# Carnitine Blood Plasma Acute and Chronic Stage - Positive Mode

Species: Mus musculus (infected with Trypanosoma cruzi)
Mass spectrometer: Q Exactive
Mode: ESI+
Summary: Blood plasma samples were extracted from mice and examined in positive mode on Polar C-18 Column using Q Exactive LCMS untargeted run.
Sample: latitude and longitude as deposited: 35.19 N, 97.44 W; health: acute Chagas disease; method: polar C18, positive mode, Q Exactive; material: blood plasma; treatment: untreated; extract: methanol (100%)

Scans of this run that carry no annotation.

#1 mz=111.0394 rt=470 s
ProductMz | RA
57.936 | 2
78.999 | 4
88.005 | 100
97.010 | 55
98.962 | 2
100.011 | 5
106.015 | 2

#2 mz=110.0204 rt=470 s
ProductMz | RA
69.045 | 5
71.941 | 2
72.938 | 4
74.998 | 4
77.999 | 11
87.004 | 100
90.948 | 3
96.010 | 9
98.014 | 7
99.014 | 3
110.020 | 11

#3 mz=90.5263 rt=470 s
ProductMz | RA
50.767 | 4
52.822 | 4
53.249 | 4
55.380 | 4
65.039 | 8
66.274 | 4
71.285 | 17
72.081 | 100

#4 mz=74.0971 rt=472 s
ProductMz | RA
56.050 | 16
57.034 | 6
57.071 | 2
70.597 | 1
74.097 | 100

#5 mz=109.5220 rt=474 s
ProductMz | RA
69.045 | 5
71.941 | 4
72.938 | 4
74.998 | 6
77.999 | 12
82.066 | 3
86.007 | 4
87.005 | 100
89.009 | 4
93.045 | 3
96.010 | 12
98.014 | 25

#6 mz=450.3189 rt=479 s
ProductMz | RA
58.957 | 2
69.049 | 3
184.072 | 3
272.055 | 3
292.768 | 3
360.323 | 15
409.075 | 4
450.318 | 100

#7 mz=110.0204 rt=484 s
ProductMz | RA
69.045 | 5
72.938 | 5
74.998 | 3
77.999 | 15
82.065 | 3
87.004 | 100
89.009 | 3
90.948 | 3
93.045 | 3
96.010 | 15
98.014 | 11
99.013 | 3
110.020 | 15

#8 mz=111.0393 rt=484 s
ProductMz | RA
78.999 | 5
88.005 | 100
97.010 | 52
100.012 | 3
106.015 | 3

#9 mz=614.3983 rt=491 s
ProductMz | RA
55.935 | 33
71.930 | 4
72.938 | 17
90.948 | 14
113.964 | 9
113.976 | 7
131.986 | 3
151.977 | 4
165.971 | 11
179.986 | 3
183.981 | 4
200.029 | 3
215.052 | 3
227.052 | 9
275.073 | 12
277.088 | 8
278.096 | 7
289.087 | 3
295.100 | 4
332.142 | 10
334.158 | 100
375.184 | 26

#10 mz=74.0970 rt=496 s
ProductMz | RA
56.050 | 14
57.034 | 6
57.071 | 2
74.097 | 100

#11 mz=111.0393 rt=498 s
ProductMz | RA
57.936 | 2
78.999 | 3
88.005 | 100
97.010 | 57
100.011 | 6
106.015 | 4

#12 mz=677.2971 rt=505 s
ProductMz | RA
124.999 | 2
181.026 | 3
184.073 | 3
409.174 | 67
422.074 | 2
471.130 | 7
621.234 | 14
677.296 | 100

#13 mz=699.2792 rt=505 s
ProductMz | RA
62.935 | 1
86.097 | 1
124.938 | 45
142.947 | 1
184.073 | 5
194.980 | 6
224.989 | 1
281.225 | 1
331.104 | 27
361.151 | 1
401.146 | 13
413.146 | 2
431.156 | 5
439.346 | 2
548.559 | 1
699.278 | 100

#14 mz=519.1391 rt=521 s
ProductMz | RA
73.047 | 26
91.058 | 46
114.074 | 11
149.045 | 26
167.055 | 41
190.071 | 7
225.043 | 11
235.973 | 2
239.095 | 7
266.998 | 18
268.977 | 3
281.050 | 14
283.029 | 19
299.061 | 100
322.078 | 2
344.976 | 22
359.027 | 7
415.036 | 17

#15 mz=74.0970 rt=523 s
ProductMz | RA
56.050 | 11
57.034 | 4
57.071 | 1
74.097 | 100

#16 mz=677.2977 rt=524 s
ProductMz | RA
54.073 | 3
83.899 | 3
85.865 | 3
109.848 | 3
124.929 | 3
181.026 | 4
184.073 | 5
308.903 | 3
356.060 | 3
409.174 | 79
471.132 | 4
616.987 | 3
621.232 | 17
677.296 | 100

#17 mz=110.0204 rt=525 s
ProductMz | RA
68.050 | 5
69.045 | 16
72.938 | 4
77.999 | 14
83.061 | 4
87.004 | 100
93.045 | 3
96.010 | 16
98.014 | 7
99.014 | 3
110.020 | 14

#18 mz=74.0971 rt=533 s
ProductMz | RA
56.050 | 11
57.034 | 3
57.071 | 2
74.097 | 100

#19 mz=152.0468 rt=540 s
ProductMz | RA
69.994 | 2
78.999 | 7
88.005 | 86
97.010 | 36
100.015 | 7
110.072 | 3
111.020 | 100
115.964 | 31
116.972 | 4
120.026 | 5
124.087 | 2
133.975 | 13
138.980 | 8
139.988 | 3

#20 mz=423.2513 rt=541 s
ProductMz | RA
116.972 | 58
116.985 | 50
131.000 | 44
140.000 | 20
143.000 | 41
145.016 | 24
158.995 | 24
170.995 | 18
173.011 | 21
174.990 | 74
177.006 | 19
185.011 | 16
189.005 | 54
198.006 | 22
199.027 | 16
212.022 | 20
341.196 | 43
359.209 | 100
377.219 | 44
382.224 | 58
400.235 | 21
423.249 | 18

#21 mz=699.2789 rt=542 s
ProductMz | RA
57.071 | 2
82.029 | 1
124.938 | 42
144.972 | 1
145.139 | 1
184.073 | 2
194.980 | 4
312.300 | 2
331.104 | 21
401.144 | 14
431.156 | 7
439.343 | 1
699.278 | 100

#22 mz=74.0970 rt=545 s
ProductMz | RA
56.050 | 11
57.034 | 2
57.071 | 1
58.066 | 1
74.097 | 100

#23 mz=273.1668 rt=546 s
ProductMz | RA
50.006 | 1
81.070 | 1
129.069 | 2
255.251 | 2
273.167 | 100

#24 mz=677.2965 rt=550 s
ProductMz | RA
125.000 | 3
181.027 | 2
184.073 | 15
185.077 | 3
222.076 | 2
269.877 | 2
409.175 | 85
450.200 | 3
471.131 | 10
621.230 | 17
677.297 | 100

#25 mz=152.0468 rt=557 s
ProductMz | RA
78.999 | 7
88.005 | 87
97.010 | 37
100.014 | 7
110.072 | 4
111.020 | 100
115.964 | 30
116.972 | 5
120.025 | 4
124.087 | 2
133.975 | 13
138.980 | 8
139.988 | 2

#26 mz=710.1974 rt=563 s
ProductMz | RA
56.985 | 5
73.047 | 37
91.058 | 100
114.074 | 29
151.891 | 5
167.056 | 9
169.937 | 5
184.073 | 10
193.852 | 5
223.063 | 41
225.043 | 83
227.021 | 20
266.998 | 11
268.978 | 11
281.051 | 11
283.030 | 8
285.010 | 43
299.061 | 53
355.070 | 70
359.028 | 10
371.103 | 20
429.090 | 8

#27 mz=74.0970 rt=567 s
ProductMz | RA
56.050 | 12
57.034 | 2
57.071 | 1
70.078 | 1
74.097 | 100

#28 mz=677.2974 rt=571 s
ProductMz | RA
114.916 | 4
115.883 | 4
134.979 | 4
141.188 | 4
184.074 | 6
191.197 | 4
409.174 | 93
506.593 | 4
621.233 | 5
677.294 | 100

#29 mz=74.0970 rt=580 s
ProductMz | RA
56.050 | 13
57.034 | 1
57.071 | 1
59.074 | 1
74.097 | 100

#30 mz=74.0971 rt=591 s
ProductMz | RA
56.050 | 14
57.034 | 1
57.071 | 1
58.066 | 1
59.074 | 1
74.097 | 100

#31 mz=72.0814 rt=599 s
ProductMz | RA
53.039 | 1
54.035 | 1
55.019 | 2
55.055 | 23
56.050 | 2
57.058 | 9
70.066 | 1
72.081 | 100

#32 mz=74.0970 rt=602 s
ProductMz | RA
56.050 | 18
57.034 | 1
57.071 | 1
58.066 | 1
74.097 | 100

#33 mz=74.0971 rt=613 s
ProductMz | RA
56.050 | 17
57.034 | 2
57.071 | 1
58.066 | 1
74.097 | 100

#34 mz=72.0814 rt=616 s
ProductMz | RA
53.039 | 1
54.035 | 1
55.019 | 4
55.055 | 23
56.050 | 1
57.058 | 9
70.066 | 1
72.081 | 100

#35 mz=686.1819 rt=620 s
ProductMz | RA
73.047 | 34
91.058 | 69
114.074 | 21
149.045 | 3
167.055 | 7
207.033 | 2
223.063 | 39
225.043 | 100
227.021 | 23
266.999 | 20
268.978 | 19
281.051 | 12
283.030 | 24
285.009 | 38
297.083 | 19
299.061 | 78
303.020 | 2
355.070 | 80
359.028 | 12
371.101 | 28
373.080 | 7
429.089 | 19

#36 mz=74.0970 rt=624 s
ProductMz | RA
56.050 | 18
57.034 | 2
57.071 | 1
58.066 | 1
59.074 | 1
74.097 | 100

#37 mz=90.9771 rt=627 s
ProductMz | RA
65.039 | 100
69.885 | 21
73.085 | 32

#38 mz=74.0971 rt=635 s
ProductMz | RA
56.050 | 18
57.034 | 2
57.071 | 1
58.066 | 1
59.074 | 1
74.097 | 100

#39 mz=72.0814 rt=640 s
ProductMz | RA
53.039 | 1
54.035 | 1
55.019 | 4
55.055 | 22
56.050 | 2
57.058 | 9
70.066 | 1
72.081 | 100

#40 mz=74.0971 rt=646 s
ProductMz | RA
56.050 | 16
57.034 | 1
57.070 | 1
58.066 | 1
59.074 | 1
74.097 | 100

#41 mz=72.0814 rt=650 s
ProductMz | RA
53.039 | 1
54.035 | 1
55.019 | 5
55.055 | 22
56.050 | 2
57.058 | 9
70.066 | 1
72.081 | 100

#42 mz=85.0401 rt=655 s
ProductMz | RA
56.050 | 8
57.045 | 10
58.066 | 68
68.050 | 100
85.040 | 94

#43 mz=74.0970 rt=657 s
ProductMz | RA
56.050 | 14
57.034 | 1
57.071 | 1
58.066 | 1
59.074 | 1
74.097 | 100

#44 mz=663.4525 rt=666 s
ProductMz | RA
57.071 | 44
91.055 | 6
147.117 | 6
233.036 | 4
251.046 | 15
327.077 | 100
383.140 | 60
439.203 | 63
495.266 | 48
551.329 | 54
607.391 | 41
663.452 | 10

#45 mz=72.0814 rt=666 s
ProductMz | RA
53.039 | 1
54.035 | 1
55.019 | 6
55.055 | 23
56.050 | 2
57.058 | 10
70.066 | 1
72.081 | 100

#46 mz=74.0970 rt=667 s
ProductMz | RA
56.050 | 14
57.034 | 1
58.066 | 1
59.074 | 1
74.097 | 100

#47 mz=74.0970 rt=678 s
ProductMz | RA
56.050 | 15
57.034 | 1
58.066 | 1
59.074 | 1
74.097 | 100

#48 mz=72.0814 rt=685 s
ProductMz | RA
53.039 | 1
54.035 | 1
55.019 | 6
55.055 | 25
56.050 | 2
57.058 | 10
70.066 | 1
72.081 | 100

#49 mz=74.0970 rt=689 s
ProductMz | RA
56.050 | 12
57.034 | 1
58.066 | 1
59.074 | 1
74.097 | 100

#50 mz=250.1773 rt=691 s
ProductMz | RA
56.050 | 6
81.045 | 10
109.077 | 5
110.071 | 6
112.087 | 6
124.088 | 6
136.087 | 6
163.097 | 6
204.124 | 19
250.177 | 100

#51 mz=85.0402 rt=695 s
ProductMz | RA
56.050 | 6
57.045 | 7
58.066 | 62
68.050 | 100
85.040 | 83

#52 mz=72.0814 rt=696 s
ProductMz | RA
53.039 | 1
54.035 | 1
55.019 | 7
55.055 | 24
56.050 | 2
57.058 | 10
70.066 | 1
72.081 | 100

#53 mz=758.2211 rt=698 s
ProductMz | RA
73.047 | 48
86.097 | 15
91.058 | 98
114.074 | 30
125.000 | 12
149.045 | 27
167.055 | 47
184.073 | 55
221.084 | 12
225.043 | 34
239.094 | 24
266.998 | 12
281.049 | 13
283.029 | 16
285.009 | 12
299.061 | 100
344.976 | 23
355.071 | 15
359.028 | 26
415.036 | 17
429.088 | 24
503.106 | 14

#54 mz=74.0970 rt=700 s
ProductMz | RA
56.050 | 12
57.034 | 1
58.066 | 1
59.074 | 1
74.097 | 100

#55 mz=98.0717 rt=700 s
ProductMz | RA
54.035 | 7
55.055 | 1
56.050 | 6
57.022 | 1
57.045 | 16
57.054 | 3
70.066 | 3
71.061 | 5
71.069 | 2
81.045 | 24
81.070 | 1
83.056 | 1
98.072 | 100

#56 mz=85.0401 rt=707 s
ProductMz | RA
56.050 | 5
57.045 | 6
58.066 | 67
68.050 | 100
85.040 | 85

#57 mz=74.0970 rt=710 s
ProductMz | RA
56.050 | 12
57.034 | 1
58.066 | 1
59.074 | 1
74.097 | 100

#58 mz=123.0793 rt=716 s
ProductMz | RA
54.035 | 2
80.050 | 2
81.045 | 4
82.053 | 100
95.050 | 8
95.061 | 2
96.056 | 2
123.079 | 13

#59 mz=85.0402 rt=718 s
ProductMz | RA
56.050 | 6
57.045 | 7
58.066 | 77
68.050 | 100
85.040 | 95

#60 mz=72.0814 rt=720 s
ProductMz | RA
53.039 | 1
54.035 | 1
55.019 | 5
55.055 | 25
56.050 | 2
57.058 | 10
70.066 | 1
72.081 | 100

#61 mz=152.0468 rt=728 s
ProductMz | RA
69.994 | 2
78.999 | 9
88.005 | 95
97.010 | 22
100.014 | 7
111.020 | 100
115.964 | 32
116.972 | 5
133.975 | 14
138.980 | 7
139.988 | 2

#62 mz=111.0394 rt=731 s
ProductMz | RA
78.999 | 5
88.005 | 100
97.010 | 61
98.961 | 2
106.015 | 2

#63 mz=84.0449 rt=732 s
ProductMz | RA
56.050 | 21
84.045 | 100
